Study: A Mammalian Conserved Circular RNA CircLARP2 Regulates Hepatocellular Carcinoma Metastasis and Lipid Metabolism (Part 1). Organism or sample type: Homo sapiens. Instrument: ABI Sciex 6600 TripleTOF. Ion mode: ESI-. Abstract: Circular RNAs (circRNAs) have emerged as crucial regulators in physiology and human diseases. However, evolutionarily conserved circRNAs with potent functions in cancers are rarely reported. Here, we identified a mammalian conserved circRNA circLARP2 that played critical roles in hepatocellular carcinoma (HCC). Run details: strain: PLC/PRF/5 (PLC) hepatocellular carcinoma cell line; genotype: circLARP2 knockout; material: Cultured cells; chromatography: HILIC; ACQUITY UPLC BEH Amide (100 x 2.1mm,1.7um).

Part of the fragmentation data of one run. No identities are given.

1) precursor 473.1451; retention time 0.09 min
mz:473.1396 ab:100; mz:445.1567 ab:18; mz:445.1389 ab:35; mz:419.1335 ab:5; mz:418.1301 ab:5; mz:418.1186 ab:5; mz:417.1394 ab:8; mz:357.0341 ab:5; mz:201.9041 ab:8; mz:194.9392 ab:8; mz:186.9325 ab:5; mz:146.9643 ab:34; mz:141.0161 ab:11; mz:121.9425 ab:8; mz:119.9475 ab:8; mz:116.9259 ab:14; mz:61.9906 ab:8; mz:59.0125 ab:5

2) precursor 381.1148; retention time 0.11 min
mz:381.1099 ab:100; mz:353.1234 ab:3; mz:280.9106 ab:3; mz:212.0494 ab:3; mz:212.0391 ab:2; mz:196.0492 ab:2; mz:146.9626 ab:4; mz:121.9441 ab:4; mz:119.9475 ab:4; mz:116.9715 ab:1; mz:116.9290 ab:1; mz:96.9604 ab:4; mz:92.9339 ab:1; mz:92.9258 ab:1; mz:79.9558 ab:1; mz:61.9873 ab:8; mz:59.0125 ab:4; mz:42.9990 ab:1

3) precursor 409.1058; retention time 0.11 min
mz:409.1085 ab:100; mz:381.1072 ab:12; mz:365.1189 ab:2; mz:268.0288 ab:2; mz:255.2317 ab:7; mz:212.0514 ab:5; mz:196.0512 ab:2; mz:147.9642 ab:2; mz:146.9660 ab:22; mz:121.9456 ab:5; mz:121.0318 ab:2; mz:119.9445 ab:5; mz:116.9244 ab:2; mz:96.9563 ab:2; mz:94.9249 ab:2; mz:61.9850 ab:12; mz:59.0103 ab:9

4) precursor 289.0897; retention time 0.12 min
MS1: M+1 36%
mz:289.0871 ab:100; mz:233.0945 ab:7; mz:212.0453 ab:14; mz:146.9592 ab:7; mz:143.1095 ab:10; mz:119.9445 ab:7; mz:118.9248 ab:7; mz:116.9320 ab:3; mz:109.0338 ab:3; mz:108.0223 ab:7; mz:94.9810 ab:7; mz:94.9276 ab:3; mz:92.9258 ab:3; mz:92.0232 ab:3; mz:77.0378 ab:3; mz:76.9688 ab:7; mz:61.9906 ab:48; mz:59.0125 ab:10

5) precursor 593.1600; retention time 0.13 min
mz:593.1589 ab:100; mz:591.2713 ab:2; mz:500.1135 ab:2; mz:349.8489 ab:2; mz:322.8299 ab:4; mz:289.8832 ab:2; mz:231.9353 ab:4; mz:204.9222 ab:2; mz:146.9677 ab:23; mz:119.9491 ab:4; mz:61.9861 ab:2

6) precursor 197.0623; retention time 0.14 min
mz:197.0618 ab:100; mz:180.0125 ab:32; mz:178.9827 ab:82; mz:169.0650 ab:32; mz:137.0300 ab:49; mz:136.9395 ab:32; mz:115.0419 ab:32; mz:114.9319 ab:32; mz:109.0352 ab:32; mz:92.0205 ab:32; mz:79.9609 ab:32; mz:76.9713 ab:49; mz:71.0528 ab:32; mz:59.0157 ab:49; mz:45.9961 ab:32; mz:42.0033 ab:17; mz:41.9987 ab:32; mz:41.0138 ab:17

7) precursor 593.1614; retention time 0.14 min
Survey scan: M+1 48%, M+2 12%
mz:593.1555 ab:100; mz:535.1171 ab:2; mz:397.2140 ab:2; mz:397.1216 ab:4; mz:397.0908 ab:4; mz:374.8595 ab:2; mz:369.1088 ab:4; mz:360.8570 ab:2; mz:349.8358 ab:2; mz:347.8596 ab:4; mz:322.8400 ab:2; mz:322.8147 ab:2; mz:289.8904 ab:2; mz:231.9289 ab:4; mz:146.9780 ab:2; mz:146.9660 ab:11; mz:119.9506 ab:5; mz:61.9884 ab:2

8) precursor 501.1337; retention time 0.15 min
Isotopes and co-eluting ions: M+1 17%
mz:397.2252 ab:100; mz:397.1132 ab:66; mz:397.1020 ab:66; mz:369.1115 ab:66; mz:358.8951 ab:34; mz:336.9061 ab:34; mz:336.8468 ab:34; mz:276.9353 ab:34; mz:260.8701 ab:34; mz:258.9242 ab:34; mz:203.0298 ab:34; mz:194.9373 ab:34; mz:157.1212 ab:34; mz:146.9660 ab:66; mz:141.0244 ab:66; mz:121.9410 ab:34; mz:96.9577 ab:66; mz:61.9861 ab:100

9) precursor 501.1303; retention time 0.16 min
mz:501.1321 ab:100; mz:499.5480 ab:2; mz:473.1243 ab:2; mz:336.8339 ab:2; mz:305.0824 ab:3; mz:277.0849 ab:2; mz:276.9423 ab:3; mz:239.1204 ab:1; mz:204.9202 ab:1; mz:194.9451 ab:1; mz:173.1138 ab:1; mz:160.9272 ab:1; mz:146.9643 ab:1; mz:141.0228 ab:2; mz:119.9429 ab:2; mz:116.9290 ab:1; mz:108.0237 ab:1; mz:61.9873 ab:2

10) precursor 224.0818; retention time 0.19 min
mz:224.0831 ab:62; mz:181.0489 ab:17; mz:180.9922 ab:11; mz:150.0086 ab:11; mz:149.0121 ab:11; mz:138.9678 ab:11; mz:118.0408 ab:44; mz:111.0206 ab:11; mz:96.9577 ab:21; mz:74.9883 ab:6; mz:68.0124 ab:6; mz:66.0076 ab:6; mz:65.9973 ab:11; mz:61.9895 ab:82; mz:60.0163 ab:17; mz:60.0087 ab:11; mz:59.0125 ab:100; mz:41.9969 ab:11

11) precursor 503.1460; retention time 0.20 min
mz:503.1441 ab:20; mz:486.1535 ab:3; mz:485.1347 ab:25; mz:231.9396 ab:6; mz:146.9660 ab:100; mz:61.9873 ab:7

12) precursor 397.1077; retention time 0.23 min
mz:397.1048 ab:100; mz:369.1034 ab:46; mz:341.1128 ab:18; mz:339.2003 ab:14; mz:313.1184 ab:9; mz:298.8609 ab:9; mz:296.8602 ab:9; mz:280.9129 ab:9; mz:280.9035 ab:14; mz:254.9085 ab:41; mz:254.8838 ab:9; mz:236.8985 ab:9; mz:232.9208 ab:9; mz:146.9643 ab:18; mz:119.9506 ab:27; mz:96.9591 ab:18; mz:61.9873 ab:46; mz:59.0157 ab:95

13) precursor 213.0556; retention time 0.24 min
mz:213.0532 ab:100; mz:211.0398 ab:2; mz:195.0471 ab:2; mz:185.0602 ab:3; mz:184.0523 ab:2; mz:183.0491 ab:3; mz:171.0421 ab:3; mz:169.0668 ab:6; mz:143.0557 ab:2; mz:120.0183 ab:3; mz:94.9235 ab:2; mz:93.0328 ab:67; mz:92.0259 ab:18; mz:91.0163 ab:5; mz:76.9676 ab:2; mz:75.0078 ab:2; mz:61.9917 ab:2; mz:59.0147 ab:2

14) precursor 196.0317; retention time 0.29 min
mz:116.0706 ab:3; mz:79.9558 ab:100; mz:61.9906 ab:6; mz:41.9978 ab:3

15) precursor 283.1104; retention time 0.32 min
mz:283.1122 ab:100; mz:268.0910 ab:40; mz:267.0934 ab:60; mz:267.0658 ab:20; mz:220.1503 ab:20; mz:185.1539 ab:20; mz:103.9790 ab:20; mz:61.9850 ab:60

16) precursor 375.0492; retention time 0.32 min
mz:375.0500 ab:95; mz:345.0010 ab:24; mz:283.2611 ab:37; mz:283.1098 ab:49; mz:176.9264 ab:12; mz:146.9677 ab:100; mz:119.9445 ab:24; mz:61.9895 ab:49; mz:59.0114 ab:24

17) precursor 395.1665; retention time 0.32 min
mz:395.1667 ab:100; mz:375.0500 ab:40; mz:344.9984 ab:20; mz:283.1050 ab:40; mz:146.9660 ab:40; mz:119.9429 ab:20; mz:92.9271 ab:20; mz:59.0157 ab:60

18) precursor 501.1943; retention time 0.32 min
mz:501.1887 ab:75; mz:490.2548 ab:2; mz:489.2597 ab:18; mz:489.1074 ab:2; mz:471.1489 ab:2; mz:284.1202 ab:4; mz:283.9047 ab:2; mz:283.1122 ab:100; mz:283.0767 ab:2; mz:276.9376 ab:2; mz:235.1003 ab:4

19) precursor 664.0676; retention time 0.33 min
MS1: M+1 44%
mz:664.0729 ab:100; mz:502.1833 ab:2; mz:502.1644 ab:2; mz:501.1824 ab:21; mz:501.1321 ab:4; mz:489.2690 ab:4; mz:489.2473 ab:4; mz:283.1192 ab:2; mz:283.1074 ab:15; mz:221.0811 ab:2

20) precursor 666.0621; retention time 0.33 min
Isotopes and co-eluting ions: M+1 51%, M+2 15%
mz:666.0551 ab:100; mz:664.0548 ab:1

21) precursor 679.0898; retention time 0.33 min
mz:679.0970 ab:20; mz:667.0672 ab:8; mz:666.0514 ab:100

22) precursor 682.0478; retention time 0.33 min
mz:680.0824 ab:25; mz:679.0897 ab:75; mz:667.0672 ab:25; mz:666.0695 ab:100; mz:666.0442 ab:50; mz:663.9570 ab:25; mz:146.9711 ab:25; mz:146.9592 ab:25

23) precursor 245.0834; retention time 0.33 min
mz:245.0802 ab:17; mz:213.0593 ab:6; mz:173.0491 ab:6; mz:165.0874 ab:6; mz:165.0531 ab:6; mz:164.9557 ab:6; mz:162.9478 ab:6; mz:129.0488 ab:6; mz:123.0451 ab:23; mz:122.0403 ab:6; mz:115.0374 ab:78; mz:115.0208 ab:100; mz:79.9546 ab:6; mz:61.9828 ab:6; mz:59.0125 ab:6; mz:43.0008 ab:23

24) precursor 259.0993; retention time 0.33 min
mz:259.1006 ab:9; mz:199.1662 ab:3; mz:165.0874 ab:3; mz:164.0420 ab:6; mz:143.0759 ab:3; mz:143.0675 ab:3; mz:129.0552 ab:26; mz:115.0419 ab:3; mz:115.0178 ab:100; mz:114.0209 ab:3; mz:99.0791 ab:6; mz:94.9824 ab:12; mz:83.0509 ab:6; mz:76.9663 ab:3; mz:42.9999 ab:6

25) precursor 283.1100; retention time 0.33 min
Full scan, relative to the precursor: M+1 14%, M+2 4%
mz:283.1122 ab:100; mz:268.0841 ab:4; mz:267.2542 ab:1; mz:267.0750 ab:10; mz:259.0983 ab:1; mz:252.0495 ab:1; mz:251.0555 ab:1; mz:251.0377 ab:1; mz:239.0466 ab:1; mz:199.1681 ab:2; mz:185.1596 ab:1; mz:143.0742 ab:1; mz:129.0504 ab:1; mz:116.9229 ab:1; mz:115.0178 ab:3; mz:94.9796 ab:1; mz:61.9873 ab:1; mz:59.0125 ab:1

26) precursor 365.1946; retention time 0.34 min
mz:283.2635 ab:9; mz:283.2564 ab:6; mz:283.1122 ab:100; mz:268.0818 ab:6; mz:267.0796 ab:3; mz:267.0704 ab:12; mz:255.2317 ab:3; mz:225.0664 ab:6; mz:181.0924 ab:6; mz:146.9541 ab:3; mz:61.9961 ab:3; mz:61.9873 ab:6; mz:59.0136 ab:3

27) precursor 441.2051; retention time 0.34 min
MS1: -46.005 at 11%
mz:365.1887 ab:33; mz:294.1525 ab:33; mz:283.2611 ab:33; mz:283.1122 ab:67; mz:276.9399 ab:33; mz:267.0842 ab:33; mz:258.9197 ab:33; mz:225.0812 ab:100; mz:225.0685 ab:67; mz:146.9609 ab:33

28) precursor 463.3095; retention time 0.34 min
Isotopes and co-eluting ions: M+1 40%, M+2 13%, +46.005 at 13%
mz:463.3098 ab:20; mz:441.1988 ab:100; mz:235.1003 ab:100; mz:227.2005 ab:20; mz:221.0936 ab:40; mz:221.0727 ab:20; mz:207.0599 ab:60; mz:194.9373 ab:20; mz:179.0372 ab:40; mz:179.0015 ab:40; mz:146.9660 ab:20; mz:119.9460 ab:20; mz:93.0369 ab:40; mz:79.9558 ab:20

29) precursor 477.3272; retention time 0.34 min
mz:272.0396 ab:7; mz:249.1090 ab:7; mz:235.1003 ab:59; mz:221.0790 ab:100; mz:207.0740 ab:15; mz:193.0487 ab:7; mz:179.0316 ab:7; mz:179.0034 ab:15; mz:148.9744 ab:7; mz:146.9694 ab:30; mz:79.9609 ab:7; mz:61.9839 ab:15

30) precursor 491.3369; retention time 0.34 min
mz:489.2690 ab:6; mz:489.2473 ab:12; mz:285.1182 ab:7; mz:284.1084 ab:9; mz:283.1074 ab:100; mz:235.1025 ab:10; mz:221.0832 ab:2; mz:146.9660 ab:2

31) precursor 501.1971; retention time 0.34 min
mz:501.1982 ab:100; mz:491.3474 ab:5; mz:491.2540 ab:5; mz:489.2877 ab:5; mz:489.2535 ab:10; mz:489.2317 ab:5; mz:285.1182 ab:15; mz:284.1297 ab:5; mz:284.1084 ab:20; mz:283.1145 ab:33; mz:235.0982 ab:25; mz:221.0916 ab:5; mz:146.9745 ab:5

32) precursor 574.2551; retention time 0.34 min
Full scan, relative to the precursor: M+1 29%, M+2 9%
mz:501.1730 ab:22; mz:501.1195 ab:6; mz:489.2752 ab:28; mz:368.0945 ab:100; mz:284.1155 ab:11; mz:283.1098 ab:69; mz:221.0853 ab:6

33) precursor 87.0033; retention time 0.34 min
mz:87.0038 ab:100; mz:43.0193 ab:20; mz:42.0014 ab:40

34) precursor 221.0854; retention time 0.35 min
mz:206.1268 ab:23; mz:149.0567 ab:8; mz:148.0548 ab:8; mz:141.1229 ab:8; mz:141.0144 ab:8; mz:135.9695 ab:23; mz:132.0268 ab:8; mz:127.1135 ab:8; mz:123.9977 ab:8; mz:123.0451 ab:64; mz:98.9477 ab:23; mz:80.9604 ab:8; mz:79.9596 ab:100; mz:61.9906 ab:30

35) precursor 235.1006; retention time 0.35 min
mz:221.1730 ab:7; mz:221.0853 ab:7; mz:216.9161 ab:14; mz:207.1347 ab:14; mz:205.1294 ab:7; mz:198.8965 ab:21; mz:155.1355 ab:7; mz:155.0305 ab:53; mz:141.1245 ab:7; mz:136.0481 ab:14; mz:79.9583 ab:100; mz:61.9906 ab:7; mz:61.9839 ab:7; mz:59.0147 ab:7

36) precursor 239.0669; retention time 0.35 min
mz:239.0639 ab:73; mz:223.0305 ab:23; mz:208.0620 ab:10; mz:207.0376 ab:100; mz:193.0741 ab:7; mz:179.0673 ab:7; mz:176.8909 ab:7; mz:164.0726 ab:7; mz:157.1159 ab:10; mz:150.0637 ab:7; mz:98.9519 ab:3; mz:91.0137 ab:3; mz:81.0312 ab:3; mz:74.9944 ab:3; mz:74.9859 ab:3; mz:61.9884 ab:3; mz:59.9640 ab:3; mz:59.0136 ab:7

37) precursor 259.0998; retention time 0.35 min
mz:259.0961 ab:15; mz:227.0714 ab:4; mz:187.0785 ab:8; mz:177.0891 ab:8; mz:150.0671 ab:4; mz:143.0675 ab:4; mz:129.0568 ab:32; mz:123.0358 ab:4; mz:121.0241 ab:4; mz:115.0208 ab:100; mz:101.0582 ab:4; mz:99.0791 ab:4; mz:94.9783 ab:8; mz:79.9521 ab:4; mz:43.0027 ab:8

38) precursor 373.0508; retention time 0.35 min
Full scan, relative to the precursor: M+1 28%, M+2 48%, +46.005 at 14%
mz:373.0471 ab:100; mz:344.0126 ab:17; mz:344.0048 ab:33; mz:343.0047 ab:33; mz:259.0938 ab:33; mz:202.9957 ab:17; mz:187.0785 ab:17; mz:129.0536 ab:33; mz:115.0163 ab:50; mz:94.9783 ab:17; mz:79.9571 ab:17; mz:61.9884 ab:17; mz:59.0157 ab:33

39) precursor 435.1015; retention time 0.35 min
mz:435.0958 ab:100; mz:373.0634 ab:12; mz:373.0336 ab:4; mz:371.1335 ab:8; mz:353.0389 ab:4; mz:342.9839 ab:8; mz:255.2272 ab:4; mz:235.0960 ab:8; mz:179.0334 ab:12; mz:179.0015 ab:12; mz:146.9694 ab:8; mz:146.9609 ab:16; mz:96.9591 ab:4; mz:79.9558 ab:8; mz:61.9895 ab:4

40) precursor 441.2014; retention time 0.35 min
mz:441.1959 ab:100; mz:436.1076 ab:4; mz:435.1105 ab:17; mz:435.0841 ab:13; mz:371.1525 ab:4; mz:371.1390 ab:4; mz:358.8924 ab:4; mz:294.1380 ab:4; mz:276.9446 ab:8; mz:194.9431 ab:8; mz:179.0410 ab:4; mz:176.9863 ab:4

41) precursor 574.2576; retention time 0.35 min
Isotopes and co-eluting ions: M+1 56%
mz:489.2970 ab:12; mz:489.2877 ab:37; mz:489.2504 ab:49; mz:441.1870 ab:37; mz:435.1017 ab:24; mz:368.0891 ab:100; mz:284.1155 ab:12; mz:283.1074 ab:61; mz:246.9735 ab:12

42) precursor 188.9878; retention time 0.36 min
mz:115.0238 ab:4; mz:109.0543 ab:3; mz:109.0294 ab:100; mz:108.0237 ab:5; mz:107.0489 ab:92; mz:81.9508 ab:3; mz:79.9546 ab:12

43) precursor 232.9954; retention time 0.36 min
mz:214.9195 ab:78; mz:214.9051 ab:47; mz:196.9060 ab:63; mz:171.1340 ab:16; mz:154.9465 ab:31; mz:153.0424 ab:16; mz:153.0285 ab:16; mz:151.0793 ab:78; mz:151.0430 ab:100; mz:136.9362 ab:16; mz:136.0137 ab:16; mz:93.0315 ab:16; mz:92.0245 ab:47; mz:80.9616 ab:16; mz:79.9546 ab:63; mz:76.9700 ab:31; mz:59.0114 ab:16; mz:46.9964 ab:63

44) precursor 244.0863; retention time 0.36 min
mz:244.0848 ab:13; mz:233.1524 ab:65; mz:151.0741 ab:13; mz:151.0378 ab:26; mz:115.0434 ab:26; mz:114.0209 ab:100; mz:79.9596 ab:13; mz:79.9521 ab:13; mz:59.0093 ab:13

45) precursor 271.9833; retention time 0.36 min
mz:257.0510 ab:6; mz:187.0478 ab:4; mz:187.0055 ab:100; mz:186.9843 ab:4; mz:177.0872 ab:28; mz:141.9939 ab:8; mz:129.0600 ab:6; mz:129.0504 ab:2; mz:121.0287 ab:6; mz:115.0208 ab:4; mz:107.8690 ab:2; mz:107.0518 ab:82; mz:102.0026 ab:4; mz:80.9667 ab:8; mz:79.9571 ab:28; mz:72.9737 ab:14; mz:68.0124 ab:4; mz:61.9873 ab:4

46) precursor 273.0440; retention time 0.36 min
mz:273.0463 ab:100; mz:245.0516 ab:78; mz:229.1597 ab:16; mz:215.0328 ab:16; mz:193.1072 ab:16; mz:193.0936 ab:31; mz:188.0176 ab:62; mz:187.9771 ab:31; mz:187.0055 ab:62; mz:165.0874 ab:31; mz:142.0006 ab:16; mz:108.0515 ab:78; mz:107.0475 ab:78; mz:80.9667 ab:31; mz:79.9558 ab:31; mz:72.9737 ab:31

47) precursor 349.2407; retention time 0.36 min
mz:273.0510 ab:5; mz:269.1526 ab:10; mz:269.1065 ab:5; mz:269.0742 ab:5; mz:268.3211 ab:5; mz:265.1496 ab:41; mz:248.9848 ab:5; mz:245.0406 ab:5; mz:225.2288 ab:5; mz:225.2161 ab:5; mz:188.0002 ab:5; mz:186.9997 ab:5; mz:146.9677 ab:5; mz:96.9591 ab:100; mz:80.9654 ab:5; mz:79.9583 ab:10; mz:61.9906 ab:10

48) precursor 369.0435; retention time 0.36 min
mz:349.2499 ab:37; mz:290.0962 ab:8; mz:289.0847 ab:100; mz:271.0740 ab:96; mz:270.0594 ab:8; mz:269.1365 ab:4; mz:265.1496 ab:8; mz:243.1899 ab:4; mz:243.0782 ab:4; mz:241.0538 ab:4; mz:172.9881 ab:4; mz:154.0104 ab:4; mz:98.9463 ab:4; mz:96.9577 ab:8; mz:93.0410 ab:8; mz:93.0328 ab:12; mz:79.9571 ab:12; mz:61.9861 ab:4

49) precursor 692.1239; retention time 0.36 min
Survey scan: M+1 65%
mz:692.1213 ab:100; mz:689.9421 ab:1; mz:400.8714 ab:1; mz:369.0548 ab:1; mz:369.0440 ab:4; mz:349.2316 ab:1; mz:289.0871 ab:4; mz:271.0763 ab:4; mz:270.0732 ab:1; mz:241.0560 ab:1; mz:226.0160 ab:1; mz:146.9711 ab:3; mz:93.0301 ab:1

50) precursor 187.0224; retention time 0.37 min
mz:115.0208 ab:100; mz:107.0504 ab:62; mz:79.9558 ab:9; mz:71.0137 ab:3; mz:43.0008 ab:11

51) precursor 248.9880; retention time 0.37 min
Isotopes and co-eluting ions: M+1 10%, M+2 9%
mz:169.0668 ab:9; mz:169.0284 ab:28; mz:154.0087 ab:100; mz:153.0059 ab:2; mz:152.9989 ab:2; mz:151.0793 ab:2; mz:151.0343 ab:3; mz:138.9828 ab:34; mz:121.0318 ab:6; mz:110.9880 ab:8; mz:96.9604 ab:2; mz:79.9596 ab:11

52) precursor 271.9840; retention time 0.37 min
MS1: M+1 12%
mz:257.0510 ab:10; mz:187.0420 ab:53; mz:187.0055 ab:100; mz:177.0872 ab:24; mz:154.0122 ab:4; mz:142.0006 ab:8; mz:141.0378 ab:4; mz:129.0600 ab:4; mz:121.0318 ab:10; mz:115.0193 ab:31; mz:107.0518 ab:97; mz:102.0026 ab:6; mz:96.9618 ab:4; mz:80.9654 ab:8; mz:79.9596 ab:20; mz:72.9749 ab:15; mz:68.0147 ab:4

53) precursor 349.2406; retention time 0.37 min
mz:322.2091 ab:2; mz:321.7704 ab:2; mz:321.2111 ab:100; mz:320.1970 ab:2; mz:293.1772 ab:2; mz:270.1494 ab:2; mz:269.1595 ab:6; mz:269.1457 ab:6; mz:267.1370 ab:4; mz:265.1496 ab:52; mz:169.0266 ab:4; mz:98.9463 ab:2; mz:96.9563 ab:30; mz:79.9583 ab:4; mz:61.9884 ab:4; mz:59.0157 ab:2

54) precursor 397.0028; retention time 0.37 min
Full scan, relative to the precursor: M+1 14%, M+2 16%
mz:369.0521 ab:5; mz:349.2499 ab:8; mz:337.2054 ab:8; mz:289.0775 ab:10; mz:271.0694 ab:10; mz:254.9063 ab:5; mz:235.1046 ab:5; mz:187.0458 ab:100; mz:187.0112 ab:41; mz:115.0223 ab:5; mz:108.0500 ab:3; mz:107.0504 ab:10; mz:96.9604 ab:3; mz:93.0342 ab:5; mz:80.9667 ab:3; mz:80.9616 ab:3; mz:79.9596 ab:5; mz:59.0136 ab:5

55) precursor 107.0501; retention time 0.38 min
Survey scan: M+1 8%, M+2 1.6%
mz:105.0304 ab:100

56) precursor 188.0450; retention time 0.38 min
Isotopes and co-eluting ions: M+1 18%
mz:188.0445 ab:24; mz:116.0251 ab:100; mz:115.0208 ab:93; mz:114.0224 ab:2; mz:108.0544 ab:33; mz:107.0518 ab:6; mz:93.0342 ab:15; mz:79.9546 ab:7; mz:72.0154 ab:4; mz:71.0137 ab:6; mz:42.9990 ab:27

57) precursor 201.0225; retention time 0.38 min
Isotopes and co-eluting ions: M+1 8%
mz:188.0503 ab:8; mz:144.0608 ab:2; mz:129.0393 ab:8; mz:121.0643 ab:100; mz:116.0236 ab:37; mz:115.0193 ab:47; mz:114.0194 ab:2; mz:108.0544 ab:7; mz:107.0445 ab:2; mz:106.0423 ab:26; mz:80.9654 ab:2; mz:79.9571 ab:37; mz:57.9765 ab:2; mz:43.0008 ab:5

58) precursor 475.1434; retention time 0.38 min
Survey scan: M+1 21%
mz:473.2833 ab:100; mz:465.2960 ab:4; mz:187.0381 ab:11; mz:187.0036 ab:15

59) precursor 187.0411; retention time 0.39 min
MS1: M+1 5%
mz:187.0439 ab:10; mz:115.0223 ab:100; mz:107.0533 ab:11; mz:71.0149 ab:3; mz:43.0008 ab:16

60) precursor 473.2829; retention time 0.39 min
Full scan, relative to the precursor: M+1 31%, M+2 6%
mz:473.2802 ab:100; mz:465.3021 ab:5

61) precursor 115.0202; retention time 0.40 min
mz:97.9328 ab:100; mz:97.9244 ab:14; mz:42.0005 ab:14

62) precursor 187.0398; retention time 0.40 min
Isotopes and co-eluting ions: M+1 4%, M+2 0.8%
mz:187.0420 ab:8; mz:115.0208 ab:100; mz:107.0489 ab:6; mz:42.9999 ab:14

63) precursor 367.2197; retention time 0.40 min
mz:353.2026 ab:100; mz:353.0442 ab:12; mz:309.1726 ab:2; mz:273.0997 ab:2; mz:96.9604 ab:10

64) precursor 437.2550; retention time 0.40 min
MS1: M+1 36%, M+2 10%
mz:437.2586 ab:17; mz:426.2777 ab:3; mz:426.2516 ab:4; mz:425.2543 ab:100; mz:409.2648 ab:3; mz:355.2045 ab:3; mz:353.1920 ab:9; mz:353.0416 ab:4; mz:340.2077 ab:4; mz:339.1951 ab:3; mz:337.2002 ab:3; mz:325.1846 ab:4; mz:283.2682 ab:11; mz:152.9816 ab:3; mz:80.9629 ab:7; mz:79.9546 ab:3; mz:61.9917 ab:3

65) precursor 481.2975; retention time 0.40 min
mz:481.2923 ab:100; mz:437.2675 ab:11; mz:437.2440 ab:4; mz:425.2543 ab:10; mz:399.2273 ab:6; mz:397.2420 ab:3; mz:397.2196 ab:4; mz:353.2026 ab:6; mz:353.1815 ab:3; mz:339.2080 ab:4; mz:283.2706 ab:3; mz:283.2611 ab:6; mz:211.0255 ab:1; mz:187.0420 ab:3; mz:186.0498 ab:3; mz:96.9604 ab:8; mz:79.9546 ab:1; mz:61.9917 ab:3

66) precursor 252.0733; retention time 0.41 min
mz:188.1062 ab:3; mz:79.9558 ab:100

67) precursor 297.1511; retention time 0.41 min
mz:297.1484 ab:100; mz:264.9734 ab:3; mz:252.0740 ab:3; mz:233.1953 ab:3; mz:211.9941 ab:3; mz:197.0283 ab:3; mz:188.1139 ab:6; mz:184.0275 ab:3; mz:184.0104 ab:3; mz:183.0168 ab:35; mz:183.0016 ab:9; mz:170.0053 ab:3; mz:126.0922 ab:3; mz:96.9604 ab:6; mz:79.9558 ab:72; mz:61.9873 ab:3

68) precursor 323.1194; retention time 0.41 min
mz:297.1532 ab:22; mz:265.1450 ab:23; mz:241.2153 ab:3; mz:235.0702 ab:3; mz:184.0161 ab:3; mz:183.0168 ab:5; mz:172.9918 ab:5; mz:126.9029 ab:3; mz:119.9445 ab:3; mz:98.9575 ab:5; mz:96.9577 ab:22; mz:80.9641 ab:100; mz:79.9596 ab:5

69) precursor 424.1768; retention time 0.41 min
mz:398.2340 ab:3; mz:397.2308 ab:100; mz:340.2000 ab:5; mz:339.1977 ab:77; mz:187.0420 ab:3; mz:96.9618 ab:5; mz:61.9873 ab:3

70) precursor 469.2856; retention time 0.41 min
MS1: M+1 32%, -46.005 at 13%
mz:469.2842 ab:100; mz:425.2543 ab:5; mz:424.2812 ab:1; mz:398.2340 ab:1; mz:397.2364 ab:2; mz:397.2168 ab:4; mz:339.2003 ab:12; mz:326.1888 ab:1; mz:325.1821 ab:1; mz:325.1719 ab:1; mz:96.9591 ab:2

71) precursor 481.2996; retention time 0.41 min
mz:470.2801 ab:6; mz:469.2781 ab:100; mz:397.2252 ab:10; mz:339.1951 ab:8; mz:311.1671 ab:4; mz:146.9626 ab:4; mz:119.9445 ab:4; mz:96.9591 ab:48; mz:61.9861 ab:6

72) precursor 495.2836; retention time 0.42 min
mz:495.2797 ab:100; mz:486.2743 ab:8; mz:485.2833 ab:95; mz:481.2953 ab:8; mz:481.2738 ab:3; mz:469.2903 ab:3; mz:411.1659 ab:3; mz:410.1664 ab:3; mz:410.1493 ab:3; mz:397.2336 ab:5; mz:339.2003 ab:3; mz:326.2015 ab:3; mz:326.1761 ab:3; mz:325.1821 ab:16; mz:146.9660 ab:8; mz:96.9563 ab:3; mz:61.9906 ab:3; mz:61.9839 ab:3

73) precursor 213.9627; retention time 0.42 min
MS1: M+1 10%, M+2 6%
mz:213.9648 ab:5; mz:150.0207 ab:3; mz:150.0035 ab:10; mz:134.0088 ab:100; mz:132.0462 ab:3; mz:114.0299 ab:5; mz:81.9546 ab:3; mz:79.9546 ab:3; mz:57.9744 ab:18

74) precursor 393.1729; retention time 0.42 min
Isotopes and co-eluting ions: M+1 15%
mz:325.1796 ab:100; mz:311.1622 ab:6; mz:183.0092 ab:9
